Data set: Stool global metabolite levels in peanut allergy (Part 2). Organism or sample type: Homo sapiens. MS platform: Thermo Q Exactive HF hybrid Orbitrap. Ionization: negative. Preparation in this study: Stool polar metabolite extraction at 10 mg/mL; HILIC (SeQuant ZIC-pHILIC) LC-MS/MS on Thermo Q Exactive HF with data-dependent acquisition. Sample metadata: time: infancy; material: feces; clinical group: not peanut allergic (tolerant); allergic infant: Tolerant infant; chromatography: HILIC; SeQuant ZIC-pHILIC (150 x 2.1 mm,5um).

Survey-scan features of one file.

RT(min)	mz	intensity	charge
9.47	392.0865	4.2e4	-
9.47	174.9854	3.5e4	-
9.50	143.0342	1.9e5	-
9.50	569.1147	8.8e4	1
9.50	160.0609	8.6e4	-
9.50	128.0347	5.7e4	-
9.50	313.0562	5.6e4	-
9.50	204.9818	5.4e4	-
9.50	244.0936	4.8e4	-
9.50	168.0773	4.5e4	-
9.50	129.0913	4.1e4	-
9.50	151.0393	3.9e4	-
9.50	115.0391	3.9e4	-
9.50	257.0777	3.5e4	-
9.52	123.9013	5.9e4	-
9.52	299.1360	4.9e4	-
9.52	92.0205	4.4e4	-
9.52	103.0391	4.4e4	-
9.52	105.9350	4.3e4	-
9.52	269.0701	4.0e4	-
9.52	229.1190	3.8e4	-
9.52	94.9965	3.6e4	-
9.54	200.0673	8.3e4	-
9.54	151.0606	7.8e4	-
9.54	91.0385	6.3e4	-
9.54	284.0539	4.6e4	-
9.54	89.0387	3.7e4	-
9.56	426.1254	9.7e4	-
9.56	103.9981	4.6e4	-
9.56	355.1247	4.5e4	-
9.56	212.0752	3.5e4	-
9.59	202.0482	7.9e4	-
9.59	303.1197	6.1e4	-
9.61	253.0927	1.9e5	1
9.61	216.0332	1.9e5	1
9.61	253.1191	1.7e5	1
9.61	248.0595	1.5e5	-
9.61	257.1141	1.3e5	-
9.61	205.0825	1.3e5	-
9.61	441.1510	9.6e4	-
